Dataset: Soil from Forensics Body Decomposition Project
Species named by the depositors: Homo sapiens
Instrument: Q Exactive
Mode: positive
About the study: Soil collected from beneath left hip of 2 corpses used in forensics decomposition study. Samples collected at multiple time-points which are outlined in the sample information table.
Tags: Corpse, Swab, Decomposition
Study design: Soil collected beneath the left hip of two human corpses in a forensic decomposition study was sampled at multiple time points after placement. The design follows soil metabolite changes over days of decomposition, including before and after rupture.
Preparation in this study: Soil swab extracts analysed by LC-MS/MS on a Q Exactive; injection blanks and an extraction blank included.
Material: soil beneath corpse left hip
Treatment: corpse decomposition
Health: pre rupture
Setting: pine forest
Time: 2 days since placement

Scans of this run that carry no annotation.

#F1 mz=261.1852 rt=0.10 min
MZ | 83.0866 | 83.1002 | 84.9610 | 86.0614 | 120.0818 | 128.0023 | 137.9651 | 149.0252 | 154.9690 | 155.9769 | 163.1129 | 177.9857 | 196.9221 | 205.1258 | 242.9293 | 261.1848
rel. int. | 2 | 2 | 3 | 3 | 4 | 2 | 5 | 20 | 10 | 53 | 2 | 15 | 2 | 13 | 3 | 100

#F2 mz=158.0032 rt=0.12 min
MZ | 78.9984 | 88.9689 | 90.9482 | 97.0080 | 105.9365 | 106.9923 | 107.9508 | 108.9597 | 113.1076 | 113.9639 | 114.0553 | 115.9794 | 116.0710 | 117.9609 | 125.0027 | 125.9612 | 128.9509 | 131.9744 | 135.9454 | 146.9613 | 149.9852 | 153.9558
rel. int. | 8 | 6 | 10 | 37 | 2 | 46 | 6 | 3 | 3 | 20 | 3 | 3 | 7 | 3 | 100 | 8 | 32 | 19 | 18 | 22 | 5 | 10

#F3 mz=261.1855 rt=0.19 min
MZ | 84.9561 | 84.9610 | 88.0420 | 97.0032 | 102.9497 | 113.9648 | 120.0824 | 140.0921 | 145.9906 | 149.0252 | 155.9747 | 189.1053 | 197.0165 | 198.8196 | 205.1253 | 208.8847 | 226.8956 | 237.9104 | 239.9343 | 261.1849
rel. int. | 4 | 15 | 4 | 4 | 4 | 6 | 14 | 4 | 4 | 20 | 30 | 4 | 4 | 4 | 8 | 6 | 17 | 5 | 7 | 100

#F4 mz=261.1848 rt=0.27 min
MZ | 86.0613 | 88.1191 | 120.0819 | 149.0236 | 205.1245 | 219.1764 | 261.1846
rel. int. | 2 | 2 | 5 | 18 | 9 | 3 | 100

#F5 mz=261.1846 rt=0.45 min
MZ | 86.0613 | 116.0541 | 117.0959 | 149.0235 | 175.0594 | 193.0132 | 205.1252 | 239.0981
rel. int. | 9 | 15 | 10 | 100 | 11 | 9 | 38 | 9

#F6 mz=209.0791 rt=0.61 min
MZ | 81.0709 | 82.0662 | 84.9602 | 87.0455 | 93.0709 | 95.0506 | 95.0869 | 107.0505 | 107.0868 | 118.0513 | 121.1020 | 135.1177 | 147.1184 | 149.0596 | 150.0655 | 151.0407 | 153.0921 | 154.0861 | 155.0906 | 167.0721 | 176.9819 | 177.0567 | 182.9097 | 185.9276 | 186.9383 | 186.9678 | 187.9187 | 190.9342 | 192.1017 | 193.1239 | 198.9252 | 200.9184 | 203.9383 | 204.9418 | 204.9772 | 209.0817
rel. int. | 5 | 5 | 20 | 9 | 5 | 4 | 5 | 10 | 4 | 4 | 7 | 4 | 4 | 41 | 9 | 12 | 4 | 62 | 7 | 4 | 5 | 9 | 8 | 35 | 12 | 35 | 4 | 21 | 23 | 5 | 4 | 58 | 100 | 10 | 7 | 32

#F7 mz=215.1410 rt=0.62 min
MZ | 84.9602 | 95.0867 | 102.9718 | 116.0709 | 117.0741 | 157.0260 | 158.9297 | 176.9382 | 192.9482 | 193.9474 | 194.9526 | 204.9366 | 206.9379 | 215.1431
rel. int. | 16 | 5 | 4 | 100 | 6 | 35 | 4 | 13 | 16 | 18 | 4 | 7 | 4 | 13

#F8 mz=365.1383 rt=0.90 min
MZ | 90.9779 | 120.0824 | 140.0693 | 297.0844 | 365.1377
rel. int. | 13 | 9 | 9 | 6 | 100

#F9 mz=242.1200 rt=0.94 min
MZ | 81.0712 | 84.9609 | 95.0502 | 95.0869 | 105.0339 | 106.0372 | 123.0817 | 194.9451 | 195.9469 | 196.9411 | 208.8856 | 218.9624 | 219.9580 | 220.9093 | 242.1178
rel. int. | 3 | 3 | 3 | 6 | 100 | 11 | 3 | 3 | 9 | 5 | 2 | 3 | 4 | 9 | 26

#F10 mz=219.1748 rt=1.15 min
MZ | 84.9604 | 90.9771 | 102.9716 | 105.0347 | 109.0660 | 119.0864 | 137.0975 | 150.9815 | 155.9766 | 161.0610 | 161.0974 | 165.0576 | 172.9547 | 174.9855 | 175.1143 | 179.1092 | 190.9549 | 194.9437 | 195.9432 | 196.9402 | 197.9417 | 198.0033 | 203.1435 | 205.1604 | 214.9537 | 219.1778
rel. int. | 15 | 43 | 2 | 4 | 2 | 4 | 2 | 3 | 3 | 4 | 4 | 2 | 12 | 15 | 3 | 3 | 5 | 18 | 55 | 78 | 5 | 5 | 17 | 5 | 9 | 100

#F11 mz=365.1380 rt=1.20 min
MZ | 90.9777 | 140.0694 | 173.9708 | 286.2171 | 365.1371
rel. int. | 11 | 9 | 5 | 6 | 100

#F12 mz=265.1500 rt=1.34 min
MZ | 81.0713 | 84.9611 | 95.0866 | 113.9654 | 120.0810 | 121.0857 | 131.0719 | 131.9754 | 136.0756 | 188.1091 | 206.1174 | 214.8978 | 237.9113 | 242.8939 | 243.8933 | 256.9427 | 265.1472
rel. int. | 3 | 7 | 3 | 8 | 100 | 7 | 3 | 2 | 17 | 3 | 13 | 2 | 6 | 7 | 2 | 6 | 7

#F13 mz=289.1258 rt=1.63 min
MZ | 84.8899 | 84.9609 | 86.0977 | 90.9782 | 123.0456 | 124.0882 | 129.1040 | 139.0391 | 143.1191 | 158.9652 | 166.0999 | 171.1161 | 192.9117 | 204.8497 | 207.0675 | 220.9081 | 220.9374 | 248.9041 | 254.3123 | 256.9428 | 260.9359 | 267.0611 | 267.8878 | 289.1253
rel. int. | 2 | 4 | 12 | 25 | 13 | 4 | 4 | 21 | 7 | 2 | 10 | 2 | 3 | 2 | 2 | 2 | 7 | 3 | 2 | 8 | 3 | 8 | 9 | 100

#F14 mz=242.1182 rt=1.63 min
MZ | 81.0712 | 86.0974 | 95.0502 | 95.0869 | 105.0351 | 106.0384 | 195.9462 | 196.9424 | 218.9625 | 219.9591 | 220.9086 | 242.1182
rel. int. | 3 | 3 | 4 | 3 | 100 | 9 | 8 | 7 | 6 | 6 | 3 | 29

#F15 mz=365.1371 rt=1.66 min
MZ | 86.0976 | 90.9777 | 98.0178 | 120.0826 | 140.0695 | 180.9580 | 216.1622 | 218.1174 | 233.1677 | 303.0697 | 307.3147 | 365.1360
rel. int. | 11 | 12 | 5 | 24 | 12 | 6 | 6 | 6 | 7 | 6 | 6 | 100

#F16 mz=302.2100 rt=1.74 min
MZ | 84.9613 | 86.0969 | 112.9412 | 116.9675 | 132.1033 | 143.1177 | 157.1356 | 171.1151 | 185.1311 | 208.8857 | 226.8952 | 231.0869 | 278.8998 | 280.8979 | 285.8828 | 296.9759
rel. int. | 6 | 55 | 5 | 6 | 8 | 100 | 26 | 45 | 24 | 5 | 9 | 20 | 6 | 6 | 5 | 5

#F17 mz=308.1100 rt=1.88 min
MZ | 85.0297 | 118.0654 | 146.0600 | 147.0635
rel. int. | 2 | 17 | 100 | 12

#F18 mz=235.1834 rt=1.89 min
MZ | 84.9610 | 86.0970 | 87.1003 | 99.9873 | 113.9645 | 117.9978 | 177.0548 | 177.0938 | 179.1092 | 183.9149 | 185.9295 | 201.9229 | 203.9410 | 207.0577 | 213.9226 | 231.9367 | 235.1841
rel. int. | 3 | 100 | 8 | 6 | 2 | 6 | 6 | 3 | 4 | 6 | 3 | 9 | 6 | 4 | 35 | 6 | 23

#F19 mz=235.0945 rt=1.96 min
MZ | 84.9610 | 86.0969 | 87.1009 | 88.0224 | 90.9781 | 95.0869 | 99.9877 | 117.9985 | 131.0882 | 133.1028 | 147.1190 | 149.0619 | 163.0293 | 169.9339 | 173.1349 | 175.0768 | 175.1134 | 177.0571 | 177.0932 | 179.1089 | 183.9123 | 185.9296 | 188.9704 | 193.1339 | 193.9326 | 201.9226 | 203.9383 | 206.9824 | 207.0558 | 212.9487 | 212.9669 | 213.9223 | 219.9367 | 230.9588 | 231.9369 | 235.0940
rel. int. | 11 | 98 | 4 | 3 | 4 | 3 | 25 | 11 | 3 | 4 | 4 | 4 | 3 | 4 | 3 | 3 | 4 | 19 | 10 | 11 | 22 | 4 | 5 | 4 | 4 | 26 | 17 | 13 | 6 | 3 | 4 | 100 | 9 | 4 | 13 | 36

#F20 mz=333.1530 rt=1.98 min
MZ | 86.0976 | 116.0725 | 149.0618 | 184.9333 | 219.1372 | 293.1739 | 333.1519
rel. int. | 4 | 2 | 16 | 2 | 3 | 3 | 100

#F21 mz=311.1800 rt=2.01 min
MZ | 84.9612 | 89.0610 | 91.9225 | 95.0504 | 105.0712 | 133.0875 | 147.0820 | 148.0885 | 175.0643 | 175.0783 | 189.1154 | 210.9244 | 220.9076 | 230.1442 | 237.9125 | 239.1512 | 248.9043 | 254.1426 | 266.9139 | 271.1692 | 288.9336
rel. int. | 23 | 67 | 16 | 13 | 25 | 28 | 18 | 33 | 16 | 67 | 19 | 14 | 18 | 65 | 16 | 27 | 60 | 36 | 23 | 19 | 100

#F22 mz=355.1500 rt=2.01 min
MZ | 85.0297 | 90.9780 | 91.0587 | 130.0668 | 131.0702 | 140.0703 | 172.0778 | 176.0705 | 177.0760 | 218.0844 | 220.9368 | 279.1045 | 288.9259 | 308.9054 | 314.8821 | 315.3566
rel. int. | 11 | 12 | 4 | 35 | 3 | 4 | 4 | 100 | 5 | 17 | 11 | 5 | 4 | 11 | 5 | 3

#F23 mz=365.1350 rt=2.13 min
MZ | 90.9779 | 105.0343 | 120.0824 | 140.0697 | 201.1269 | 267.1385 | 337.2288
rel. int. | 100 | 29 | 33 | 51 | 28 | 35 | 25

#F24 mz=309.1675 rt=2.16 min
MZ | 81.0706 | 82.0829 | 89.0611 | 140.0695 | 175.0780 | 194.8813 | 286.9307 | 291.1608
rel. int. | 28 | 17 | 24 | 35 | 100 | 25 | 32 | 46

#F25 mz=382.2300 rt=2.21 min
MZ | 120.0820 | 140.0698 | 157.0419 | 382.2314
rel. int. | 5 | 22 | 4 | 100

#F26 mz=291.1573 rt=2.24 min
MZ | 84.9606 | 125.0715 | 200.9212 | 228.9173 | 246.9257 | 267.8866 | 291.1615
rel. int. | 4 | 4 | 4 | 21 | 5 | 6 | 100

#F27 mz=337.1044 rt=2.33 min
MZ | 80.9596 | 86.0929 | 86.0979 | 120.0822 | 149.0727 | 166.0880 | 171.1160 | 176.0729 | 272.9534 | 296.1557 | 315.8889 | 337.1038
rel. int. | 1 | 2 | 8 | 4 | 4 | 1 | 1 | 1 | 1 | 5 | 1 | 100

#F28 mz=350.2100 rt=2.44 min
MZ | 86.0970 | 90.9781 | 120.0825 | 149.0600 | 157.1358 | 159.0936 | 166.0884 | 185.1313 | 228.8630 | 232.9307 | 240.1723 | 304.1653 | 350.2112
rel. int. | 92 | 50 | 65 | 8 | 96 | 10 | 53 | 37 | 8 | 14 | 8 | 9 | 100

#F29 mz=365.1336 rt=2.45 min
MZ | 90.9779 | 120.0818 | 131.0886 | 136.0772 | 140.0697 | 173.1301 | 184.9724 | 201.8244 | 203.0560 | 207.1131 | 224.9434 | 280.1297
rel. int. | 22 | 51 | 16 | 14 | 14 | 32 | 15 | 12 | 13 | 100 | 16 | 16

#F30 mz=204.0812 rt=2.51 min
MZ | 80.9466 | 84.9611 | 95.0871 | 105.0710 | 107.0618 | 112.1138 | 113.9641 | 116.0541 | 116.9605 | 116.9679 | 119.0867 | 129.1402 | 131.0871 | 131.9761 | 139.9822 | 140.9843 | 141.9782 | 145.1023 | 147.0819 | 148.0880 | 149.0255 | 159.1186 | 163.0009 | 163.9424 | 165.1154 | 181.9528 | 204.0807
rel. int. | 1 | 2 | 1 | 1 | 2 | 2 | 2 | 1 | 1 | 2 | 1 | 2 | 1 | 2 | 16 | 2 | 4 | 1 | 1 | 1 | 2 | 1 | 2 | 1 | 1 | 1 | 100

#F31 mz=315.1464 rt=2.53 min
MZ | 83.0505 | 86.0977 | 105.0351 | 129.0562 | 133.0648 | 134.0683 | 149.0597 | 150.0649 | 151.0772
rel. int. | 4 | 4 | 4 | 6 | 100 | 11 | 26 | 2 | 4

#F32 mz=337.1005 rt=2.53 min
MZ | 86.0300 | 86.0975 | 89.0611 | 120.0823 | 124.1190 | 133.0875 | 143.1198 | 149.0710 | 166.0883 | 279.1052 | 296.1552
rel. int. | 5 | 7 | 21 | 7 | 5 | 10 | 18 | 100 | 5 | 7 | 18

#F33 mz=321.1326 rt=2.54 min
MZ | 84.9607 | 86.0977 | 120.0825 | 121.0790 | 124.8695 | 194.1200 | 210.1151 | 213.1293 | 234.1053 | 256.9128 | 305.1399 | 321.1313
rel. int. | 1 | 2 | 6 | 1 | 1 | 2 | 2 | 1 | 1 | 2 | 2 | 100

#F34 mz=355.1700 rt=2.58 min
MZ | 89.0601 | 90.9730 | 90.9781 | 91.0586 | 95.0870 | 102.0689 | 133.0877 | 144.1020 | 177.1136 | 220.9383 | 283.1781 | 291.1334 | 308.9037 | 309.1104 | 314.8826 | 320.9938 | 355.1725
rel. int. | 8 | 2 | 9 | 3 | 1 | 1 | 6 | 10 | 2 | 4 | 2 | 1 | 4 | 1 | 2 | 1 | 100

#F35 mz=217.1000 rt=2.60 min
MZ | 81.0709 | 84.9608 | 95.0868 | 105.0349 | 105.0712 | 107.0870 | 109.1023 | 111.0448 | 119.0873 | 131.0874 | 133.1031 | 135.0816 | 135.1182 | 145.1029 | 154.9426 | 155.0721 | 157.0261 | 157.1031 | 158.0303 | 159.1185 | 164.0845 | 172.1351 | 172.9535 | 173.1347 | 176.9351 | 177.0906 | 189.0939 | 190.9655 | 191.1093 | 193.9501 | 194.9435 | 195.9434 | 199.1497 | 201.1661 | 203.1449 | 212.9536
rel. int. | 3 | 3 | 5 | 2 | 3 | 3 | 2 | 2 | 5 | 6 | 6 | 2 | 3 | 3 | 4 | 3 | 9 | 3 | 2 | 6 | 3 | 6 | 14 | 3 | 6 | 16 | 6 | 7 | 3 | 8 | 100 | 13 | 3 | 2 | 3 | 9

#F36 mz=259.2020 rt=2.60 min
MZ | 84.9610 | 86.0980 | 87.1009 | 146.1199 | 149.0251 | 160.1357 | 161.1390 | 185.1676 | 194.9458 | 217.9612 | 219.1035 | 237.0089 | 237.9115
rel. int. | 2 | 61 | 2 | 7 | 5 | 100 | 9 | 12 | 2 | 2 | 6 | 3 | 6

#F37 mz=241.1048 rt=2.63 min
MZ | 81.0709 | 84.9609 | 93.0711 | 95.0505 | 95.0867 | 97.0660 | 98.9766 | 105.0338 | 105.0712 | 106.0382 | 107.0869 | 109.1028 | 115.0763 | 119.0871 | 135.1182 | 177.0084 | 194.9436 | 195.9461 | 196.9429 | 200.2025 | 217.9627 | 223.1700 | 241.1044
rel. int. | 2 | 2 | 2 | 3 | 3 | 2 | 2 | 100 | 2 | 3 | 3 | 5 | 3 | 3 | 2 | 2 | 22 | 2 | 2 | 4 | 18 | 2 | 76

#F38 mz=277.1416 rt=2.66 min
MZ | 80.9492 | 84.9608 | 86.0976 | 93.0710 | 95.0868 | 131.0871 | 133.0661 | 149.0253 | 159.1172 | 183.9152 | 187.1138 | 198.9235 | 213.9259 | 217.1245 | 219.0608 | 219.1039 | 231.9346 | 233.0741 | 241.1253 | 254.9095 | 261.1151 | 261.1525 | 272.9245 | 277.1456
rel. int. | 12 | 5 | 8 | 2 | 3 | 2 | 3 | 49 | 2 | 4 | 2 | 3 | 20 | 3 | 4 | 3 | 4 | 3 | 2 | 15 | 3 | 3 | 9 | 100

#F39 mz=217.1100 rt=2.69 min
MZ | 81.0713 | 84.9608 | 93.0713 | 95.0867 | 105.0714 | 107.0868 | 109.0663 | 109.1024 | 111.0453 | 117.0708 | 119.0874 | 121.1027 | 131.0096 | 131.0872 | 133.1028 | 135.0822 | 145.1031 | 155.0716 | 157.0263 | 157.1027 | 158.0310 | 159.1170 | 161.0979 | 172.1349 | 172.9525 | 173.0827 | 173.1342 | 176.9345 | 177.0939 | 190.9653 | 193.9501 | 194.9434 | 195.9461 | 199.1505 | 201.1657 | 212.9573
rel. int. | 7 | 4 | 3 | 3 | 8 | 4 | 3 | 3 | 3 | 3 | 7 | 7 | 7 | 10 | 9 | 2 | 7 | 3 | 15 | 3 | 3 | 13 | 4 | 3 | 14 | 3 | 3 | 3 | 14 | 8 | 10 | 100 | 12 | 6 | 7 | 7

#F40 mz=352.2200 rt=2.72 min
MZ | 80.9501 | 98.0025 | 102.1072 | 111.0450 | 124.0883 | 148.0882 | 161.0987 | 189.1152 | 211.1086 | 230.1438 | 233.0082 | 253.1644 | 317.1800 | 347.0365 | 352.2203
rel. int. | 1 | 1 | 1 | 1 | 2 | 2 | 1 | 1 | 1 | 16 | 1 | 1 | 1 | 1 | 100
